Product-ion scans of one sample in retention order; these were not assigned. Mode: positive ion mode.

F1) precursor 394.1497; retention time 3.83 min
M/Z,I
317.151,0.34
321.146,0.41
335.125,0.76
335.160,0.43
345.146,0.42
349.140,0.47
363.123,0.83
363.156,1.00
377.132,0.71
377.174,0.83

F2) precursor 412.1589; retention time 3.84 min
M/Z,I
86.884,0.87
125.047,0.83
209.817,0.80
213.880,0.82
328.405,0.83
339.090,1.00

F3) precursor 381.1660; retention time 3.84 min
M/Z,I
52.990,0.03
74.976,0.03
127.143,0.04
200.106,0.03
212.110,0.03
229.163,0.04
253.246,0.04
274.338,0.04
281.320,0.03
288.094,0.04
303.919,0.03
321.147,0.05
349.141,0.10
349.179,0.07
363.157,0.05
363.196,0.06
364.213,0.05
381.165,1.00

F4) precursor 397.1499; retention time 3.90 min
M/Z,I
64.003,1.00
76.941,0.73
82.029,0.97
156.048,0.82
166.210,0.81
199.022,0.92

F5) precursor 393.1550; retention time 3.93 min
M/Z,I
255.100,0.12
301.114,0.17
315.132,0.27
319.127,0.29
329.107,0.12
333.105,0.19
333.142,0.54
343.127,0.34
347.117,0.13
347.158,0.34
348.143,0.17
357.137,0.16
361.139,1.00
361.177,0.37
375.114,0.22
375.153,0.79
375.194,0.42
376.137,0.13

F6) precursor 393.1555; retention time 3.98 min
M/Z,I
301.114,0.17
315.133,0.27
319.129,0.28
333.106,0.20
333.146,0.55
343.127,0.29
347.158,0.27
361.102,0.22
361.141,1.00
361.177,0.36
365.173,0.17
375.156,0.85
375.194,0.26
376.142,0.16

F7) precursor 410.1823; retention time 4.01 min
M/Z,I
115.068,0.26
116.941,0.36
245.117,0.33
287.100,0.26
292.119,0.34
319.133,0.56
333.148,0.42
337.143,0.56
347.125,0.48
351.121,0.27
351.159,0.62
361.144,0.43
365.171,0.26
375.157,0.27
379.151,1.00
393.127,0.34
393.168,0.83
393.208,0.53

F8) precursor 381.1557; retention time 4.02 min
M/Z,I
196.006,0.13
229.120,0.12
303.135,0.21
307.099,0.14
307.132,0.28
307.169,0.22
317.114,0.17
319.118,0.17
321.109,0.18
321.146,0.60
321.184,0.13
331.130,0.23
335.158,0.27
349.142,1.00
349.178,0.60
363.118,0.13
363.157,0.76
363.195,0.48

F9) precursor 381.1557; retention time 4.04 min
M/Z,I
321.147,0.50
349.141,1.00
349.177,0.46
363.156,0.61
363.195,0.42

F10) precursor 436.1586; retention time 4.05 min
M/Z,I
331.128,0.33
345.108,0.27
345.146,0.24
349.135,0.22
359.121,0.37
359.159,0.35
363.120,0.30
363.156,0.30
373.139,0.30
377.133,0.68
377.173,0.44
387.115,0.38
387.156,0.29
391.146,0.51
405.121,0.74
405.170,1.00
419.133,0.53
419.186,0.84

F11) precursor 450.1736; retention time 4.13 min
M/Z,I
60.018,0.25
61.938,0.25
67.019,0.25
86.909,0.25
170.943,0.25
213.159,0.25
304.294,0.27
373.141,0.40
377.137,0.52
391.149,0.50
391.191,0.45
401.138,0.67
407.131,0.38
419.146,0.87
419.188,1.00
433.157,0.69
433.199,0.90
441.071,0.32

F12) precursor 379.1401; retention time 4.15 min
M/Z,I
194.117,0.06
319.128,0.15
319.165,0.06
333.143,0.10
347.123,0.21
347.161,0.24
361.142,0.12
361.177,0.15
379.144,1.00

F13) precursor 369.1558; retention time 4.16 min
M/Z,I
170.951,0.24
281.117,0.37
294.169,0.54
295.103,0.36
295.133,0.44
309.116,0.28
309.149,1.00
327.152,0.30
336.145,0.40
337.144,0.70
337.180,0.32
341.146,0.45
350.120,0.35
350.159,0.26
350.196,0.25
350.230,0.35
351.159,0.49
351.195,0.45

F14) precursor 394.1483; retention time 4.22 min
M/Z,I
299.130,0.24
317.106,0.28
321.110,0.20
321.146,0.51
331.123,0.19
335.127,0.43
335.160,0.41
345.103,0.20
345.144,0.34
349.135,0.26
349.176,0.21
359.155,0.18
363.119,0.60
363.156,1.00
363.193,0.20
367.153,0.18
377.132,0.32
377.175,0.54

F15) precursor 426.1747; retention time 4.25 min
M/Z,I
79.907,0.38
133.844,0.39
135.040,0.36
141.846,0.39
227.104,0.39
239.768,0.37
315.167,0.36
325.142,0.41
335.128,0.38
349.145,0.81
363.121,0.37
381.138,0.43
381.214,0.38
383.155,0.44
395.148,0.94
395.184,0.79
409.164,1.00
409.205,0.43

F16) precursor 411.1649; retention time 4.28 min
M/Z,I
187.078,0.13
245.116,0.09
257.118,0.16
307.166,0.09
315.125,0.14
319.122,0.09
333.144,0.21
337.142,0.09
347.126,0.16
351.160,0.23
361.136,0.25
366.152,0.13
379.117,0.12
379.154,0.47
379.192,0.12
393.123,0.11
393.168,0.40
411.163,1.00

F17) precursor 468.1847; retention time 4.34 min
M/Z,I
80.935,0.70
96.866,0.82
103.140,0.68
163.129,0.67
192.803,0.75
203.786,0.79
225.078,0.78
234.976,1.00
344.662,0.74
353.933,0.67
449.142,0.78

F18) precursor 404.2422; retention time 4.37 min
M/Z,I
63.923,0.01
86.041,0.01
230.751,0.01
344.154,0.01
358.202,0.01
372.106,0.01
372.150,0.02
372.183,0.01
376.175,0.01
386.163,0.01
386.197,0.01
386.237,0.01
387.156,0.01
399.893,0.01
404.245,1.00

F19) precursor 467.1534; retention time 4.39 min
M/Z,I
101.126,0.37
115.037,0.40
159.872,0.38
161.068,0.45
255.992,0.40
271.800,0.60
317.720,0.47
407.146,0.73
423.160,0.47
435.137,0.73
449.150,1.00
449.239,1.00

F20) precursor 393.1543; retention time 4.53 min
M/Z,I
91.042,0.02
116.923,0.02
196.081,0.02
295.364,0.02
319.129,0.02
319.164,0.02
331.103,0.02
333.149,0.06
337.734,0.02
340.734,0.02
343.129,0.02
347.163,0.03
355.372,0.02
361.143,0.08
361.175,0.08
375.151,0.06
375.194,0.04
393.158,1.00

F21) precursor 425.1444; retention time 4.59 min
M/Z,I
287.094,0.33
301.111,0.32
305.105,0.32
319.125,0.46
327.237,0.38
329.103,0.27
329.141,0.31
333.146,0.51
347.158,0.34
351.160,0.50
361.143,0.40
365.132,0.34
365.173,0.64
375.159,0.40
393.132,0.44
393.174,1.00
407.139,0.40
407.190,0.73

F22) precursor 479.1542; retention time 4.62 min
M/Z,I
52.928,0.25
90.087,0.31
109.056,0.30
109.964,0.29
110.972,0.27
119.110,0.29
141.943,0.29
171.921,0.27
175.045,0.28
329.317,0.33
372.352,0.29
435.168,0.31
447.129,0.77
447.182,1.00
461.149,0.74
461.193,0.57
461.277,0.33
474.017,0.30

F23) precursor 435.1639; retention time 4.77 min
M/Z,I
58.912,0.19
98.985,0.19
103.877,0.19
122.982,0.19
148.963,0.23
159.116,0.24
188.043,0.23
193.192,0.21
259.889,0.20
278.104,0.22
361.140,0.32
375.154,0.68
385.138,0.25
389.172,0.29
391.177,0.34
403.147,1.00
403.189,0.60
417.161,0.54

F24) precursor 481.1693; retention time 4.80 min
M/Z,I
70.077,0.01
86.988,0.02
95.885,0.01
100.988,0.02
106.925,0.01
216.790,0.01
232.997,0.02
255.066,0.02
339.984,0.02
371.819,0.02
389.136,0.03
417.126,0.02
419.170,0.03
421.159,0.03
449.195,0.03
463.165,0.03
481.169,1.00

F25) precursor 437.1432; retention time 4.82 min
M/Z,I
127.163,0.38
152.018,0.39
152.028,0.34
237.203,0.37
253.210,0.37
300.346,0.36
332.156,0.36
344.349,0.35
375.145,0.71
377.170,0.57
387.158,0.50
392.169,0.42
393.154,0.85
405.121,0.60
405.167,1.00
405.941,0.35
419.135,0.66
419.182,0.64

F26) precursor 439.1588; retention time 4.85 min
M/Z,I
163.075,0.05
231.102,0.05
255.101,0.06
273.113,0.07
301.107,0.07
315.127,0.06
319.127,0.06
333.140,0.08
347.158,0.06
361.140,0.08
363.150,0.05
379.150,0.12
389.140,0.07
393.165,0.08
407.145,0.06
407.185,0.10
421.157,0.10
439.153,1.00

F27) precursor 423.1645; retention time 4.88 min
M/Z,I
313.107,0.19
327.125,0.26
331.129,0.31
335.129,0.22
345.143,0.40
346.130,0.22
349.143,0.40
359.124,0.34
363.158,0.64
373.139,0.39
377.174,0.44
379.138,0.33
379.179,0.26
391.149,1.00
391.191,0.62
395.184,0.19
405.163,0.66
405.205,0.40

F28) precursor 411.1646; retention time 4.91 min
M/Z,I
60.921,0.05
70.902,0.05
102.104,0.05
167.894,0.05
213.090,0.06
254.108,0.05
255.101,0.10
291.099,0.05
297.150,0.06
323.165,0.05
333.135,0.06
334.132,0.06
337.141,0.12
337.180,0.10
351.124,0.06
379.157,0.16
393.170,0.14
411.160,1.00

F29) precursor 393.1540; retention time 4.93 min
M/Z,I
361.139,0.05
361.177,0.06
393.155,1.00

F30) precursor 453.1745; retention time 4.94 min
M/Z,I
227.109,0.38
315.125,0.60
329.142,0.38
333.140,0.45
343.121,0.61
361.137,0.69
375.156,0.56
379.151,0.68
389.131,0.43
391.137,0.44
393.124,0.44
393.168,0.61
403.148,0.48
409.150,0.41
421.116,0.51
421.157,1.00
421.201,0.47
435.173,0.68

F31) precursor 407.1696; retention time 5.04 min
M/Z,I
375.158,0.06
407.173,1.00

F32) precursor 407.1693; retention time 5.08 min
M/Z,I
71.060,0.01
89.975,0.01
149.942,0.01
165.067,0.02
237.966,0.02
271.936,0.01
307.063,0.01
347.122,0.02
347.162,0.05
353.869,0.01
363.147,0.04
375.110,0.02
375.156,0.06
375.195,0.02
389.124,0.04
389.172,0.04
407.173,1.00

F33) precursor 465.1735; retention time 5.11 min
M/Z,I
74.977,0.39
95.024,0.43
101.104,0.41
128.913,0.44
131.128,0.41
142.188,0.38
155.011,0.43
309.941,0.44
347.050,0.48
397.098,0.41
414.120,0.40
421.150,0.84
433.152,0.81
433.202,0.75
437.139,0.47
440.370,0.38
447.125,0.60
447.172,1.00

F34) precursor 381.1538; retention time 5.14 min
M/Z,I
52.961,0.34
63.917,0.40
67.942,0.40
81.925,0.37
84.050,0.39
190.068,0.41
233.891,0.37
260.112,0.48
293.119,0.44
293.150,0.69
321.110,0.82
321.147,1.00
337.124,0.42
349.146,0.62
353.186,0.37
363.153,0.88
363.197,0.63

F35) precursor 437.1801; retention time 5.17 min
M/Z,I
69.019,0.02
111.011,0.02
115.001,0.02
149.990,0.02
203.929,0.02
225.971,0.02
268.080,0.02
270.008,0.02
309.667,0.02
345.144,0.02
375.145,0.04
377.124,0.02
377.168,0.03
391.139,0.03
393.154,0.05
405.164,0.05
419.133,0.03
437.183,1.00

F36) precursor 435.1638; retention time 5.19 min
M/Z,I
434.243,0.06
434.300,0.05
435.123,0.48
435.167,1.00
435.207,0.14
435.250,0.25

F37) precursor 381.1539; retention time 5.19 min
M/Z,I
70.984,0.39
72.902,0.32
100.929,0.35
111.086,0.51
178.803,0.45
200.827,0.31
279.137,0.67
307.131,0.65
307.167,0.74
321.143,0.82
321.181,0.61
335.164,0.64
349.138,1.00
349.180,0.72
353.146,0.74
363.152,0.40

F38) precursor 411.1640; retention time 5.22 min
M/Z,I
147.079,0.08
152.853,0.05
174.151,0.05
177.091,0.06
231.099,0.08
245.117,0.05
259.095,0.07
273.110,0.09
283.094,0.05
291.083,0.05
315.125,0.09
323.127,0.08
337.146,0.08
351.158,0.07
365.175,0.12
379.148,0.17
383.189,0.07
411.160,1.00

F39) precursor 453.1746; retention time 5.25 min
M/Z,I
283.133,0.03
297.111,0.03
325.108,0.04
343.121,0.04
347.147,0.06
357.136,0.04
361.138,0.05
375.151,0.05
389.164,0.04
393.118,0.04
393.167,0.07
403.151,0.05
407.176,0.04
409.146,0.04
421.112,0.04
421.158,0.08
435.175,0.06
453.181,1.00

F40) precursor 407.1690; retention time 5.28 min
M/Z,I
115.916,0.17
128.876,0.20
131.985,0.19
183.793,0.20
227.107,0.31
259.096,0.30
275.049,0.22
301.255,0.20
315.135,0.20
333.146,0.42
345.130,0.20
347.120,0.55
347.162,0.50
363.141,0.43
375.111,0.49
375.156,1.00
375.195,0.26
389.167,0.40

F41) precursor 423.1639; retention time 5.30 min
M/Z,I
391.151,0.04
423.166,1.00

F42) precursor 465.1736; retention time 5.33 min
M/Z,I
464.160,0.04
464.197,0.04
464.256,0.14
465.133,0.29
465.179,1.00
465.266,0.08

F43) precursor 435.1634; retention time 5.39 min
M/Z,I
434.247,0.05
434.301,0.05
435.124,0.30
435.166,1.00
435.204,0.13
435.243,0.19

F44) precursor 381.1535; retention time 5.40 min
M/Z,I
175.074,0.03
205.086,0.02
219.101,0.03
243.101,0.04
259.095,0.03
265.123,0.03
271.096,0.03
285.115,0.04
293.116,0.03
303.125,0.04
307.133,0.06
321.151,0.09
349.140,0.38
349.178,0.05
363.158,0.06
363.196,0.04
371.326,0.02
381.148,1.00

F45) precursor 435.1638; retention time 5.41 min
M/Z,I
434.248,0.06
435.125,0.20
435.166,1.00
435.206,0.17
435.255,0.17

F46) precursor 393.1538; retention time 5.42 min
M/Z,I
392.280,0.09
393.115,0.25
393.151,1.00
393.204,0.16
393.244,0.11
393.284,0.20

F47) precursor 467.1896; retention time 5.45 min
M/Z,I
423.161,1.00

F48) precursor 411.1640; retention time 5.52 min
M/Z,I
58.015,0.03
121.100,0.03
165.092,0.03
179.106,0.03
273.112,0.03
279.137,0.05
301.107,0.05
319.135,0.03
323.127,0.05
323.160,0.04
333.142,0.05
339.270,0.03
347.124,0.04
351.158,0.07
362.171,0.03
365.141,0.06
379.144,0.06
411.160,1.00

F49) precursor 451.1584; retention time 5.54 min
M/Z,I
407.165,0.02
451.153,1.00

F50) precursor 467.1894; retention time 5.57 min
M/Z,I
435.122,1.00

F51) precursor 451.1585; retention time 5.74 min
M/Z,I
68.920,0.01
77.945,0.01
92.094,0.01
97.902,0.01
200.763,0.01
255.116,0.01
261.321,0.01
273.244,0.01
375.145,0.01
377.173,0.01
389.160,0.01
391.145,0.01
407.167,0.02
418.154,0.01
419.130,0.03
433.006,0.01
433.151,0.02
451.153,1.00

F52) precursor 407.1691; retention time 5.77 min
M/Z,I
375.156,0.04
407.171,1.00

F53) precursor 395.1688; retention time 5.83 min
M/Z,I
229.123,0.04
243.102,0.04
257.118,0.05
275.092,0.05
275.129,0.05
285.113,0.06
289.145,0.05
317.142,0.06
321.147,0.05
335.167,0.11
359.155,0.05
363.109,0.07
363.160,0.06
367.154,0.04
377.167,0.05
383.999,0.09
385.006,0.04
395.171,1.00

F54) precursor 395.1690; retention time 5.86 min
M/Z,I
94.013,0.03
243.100,0.06
257.116,0.03
285.114,0.03
317.140,0.03
321.145,0.06
321.181,0.04
335.163,0.06
351.138,0.05
363.104,0.05
363.159,0.05
367.151,0.05
367.190,0.04
377.168,0.04
377.211,0.05
383.999,0.11
385.000,0.05
395.171,1.00

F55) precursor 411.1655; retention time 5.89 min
M/Z,I
58.026,0.34
68.948,0.35
69.949,0.31
83.866,0.34
110.043,0.34
137.843,0.40
147.075,0.35
177.904,0.35
194.235,0.35
240.954,0.36
281.119,0.35
347.162,0.52
351.159,1.00
365.171,0.65
379.150,0.38

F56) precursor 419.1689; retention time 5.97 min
M/Z,I
418.298,0.09
419.130,0.33
419.170,1.00
419.206,0.11
419.295,0.09

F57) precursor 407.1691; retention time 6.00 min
M/Z,I
375.158,0.03
407.170,1.00

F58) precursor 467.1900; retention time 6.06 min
M/Z,I
435.129,1.00

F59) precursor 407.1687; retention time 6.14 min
M/Z,I
375.142,0.04
407.170,1.00

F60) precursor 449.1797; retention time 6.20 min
M/Z,I
448.210,0.03
448.298,0.26
449.139,0.41
449.184,1.00
449.299,0.06

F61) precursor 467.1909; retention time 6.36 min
M/Z,I
55.008,0.01
119.096,0.01
195.064,0.01
251.087,0.01
271.096,0.01
321.131,0.01
337.146,0.01
405.151,0.01
407.132,0.02
407.182,0.01
421.147,0.01
423.159,0.03
423.202,0.01
435.126,0.02
435.162,0.03
449.183,0.02
455.994,0.01
467.198,1.00

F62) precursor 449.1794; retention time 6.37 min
M/Z,I
448.166,0.04
448.213,0.06
448.302,0.14
449.139,0.28
449.182,1.00

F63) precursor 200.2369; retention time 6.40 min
M/Z,I
116.143,0.01
176.062,0.01
177.069,0.04
195.080,0.01
200.237,1.00

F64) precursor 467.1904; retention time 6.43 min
M/Z,I
435.177,1.00

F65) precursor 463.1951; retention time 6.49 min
M/Z,I
419.164,1.00

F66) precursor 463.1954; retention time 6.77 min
M/Z,I
462.186,0.10
462.235,0.05
463.158,0.46
463.204,1.00

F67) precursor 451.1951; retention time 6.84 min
M/Z,I
331.155,0.48
359.149,0.63
373.166,0.48
391.185,0.55
407.162,0.65
419.175,1.00
433.187,0.66

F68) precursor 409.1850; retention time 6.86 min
M/Z,I
229.122,0.44
257.116,0.48
271.095,0.45
271.132,0.76
285.113,0.50
285.148,0.43
289.106,0.50
289.142,0.57
299.128,0.77
303.124,0.51
303.156,0.46
313.144,0.66
317.140,0.74
331.155,1.00
349.167,0.66
359.151,0.62
377.161,0.74
391.183,0.47

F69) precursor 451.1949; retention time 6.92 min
M/Z,I
313.143,0.62
359.145,0.62
391.181,0.70
419.173,1.00
433.186,0.79

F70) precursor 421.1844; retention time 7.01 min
M/Z,I
241.122,0.04
255.137,0.05
269.116,0.05
283.133,0.07
297.149,0.05
301.144,0.07
311.128,0.06
315.160,0.06
325.145,0.05
329.140,0.07
343.155,0.10
347.151,0.04
361.166,0.09
371.146,0.05
375.182,0.05
389.156,0.08
403.172,0.07
421.188,1.00

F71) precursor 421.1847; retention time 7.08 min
M/Z,I
241.121,0.04
269.117,0.05
283.132,0.06
287.127,0.05
297.148,0.05
301.143,0.06
311.128,0.06
315.123,0.04
315.159,0.06
325.143,0.05
329.139,0.09
343.154,0.10
361.126,0.05
361.164,0.09
371.150,0.05
389.159,0.10
403.173,0.06
421.187,1.00

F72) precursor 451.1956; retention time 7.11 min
M/Z,I
271.132,0.03
285.111,0.03
299.126,0.03
313.142,0.03
327.124,0.03
331.154,0.04
341.137,0.04
345.167,0.03
355.155,0.03
359.147,0.04
373.164,0.04
377.161,0.03
391.183,0.03
405.198,0.03
407.160,0.03
419.171,0.05
433.180,0.04
451.202,1.00

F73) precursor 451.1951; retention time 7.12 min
M/Z,I
299.127,0.60
313.143,0.79
331.154,0.61
341.139,0.56
359.149,0.76
373.167,0.67
391.180,0.63
419.172,1.00
433.189,0.68

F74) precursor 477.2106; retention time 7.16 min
M/Z,I
325.142,0.03
339.121,0.03
339.160,0.04
353.138,0.04
357.170,0.03
367.154,0.03
385.165,0.03
399.182,0.03
403.177,0.03
417.144,0.04
417.195,0.04
427.177,0.03
431.212,0.03
433.178,0.04
445.149,0.04
445.193,0.05
459.205,0.05
477.213,1.00

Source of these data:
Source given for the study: environmental samples
Acquired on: Q Exactive
Material: deep seawater dissolved organic matter
Setting: Eastern Tropical North Pacific, deep water (>500 m)
Study: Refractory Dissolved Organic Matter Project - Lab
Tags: dissolved organic matter
Repository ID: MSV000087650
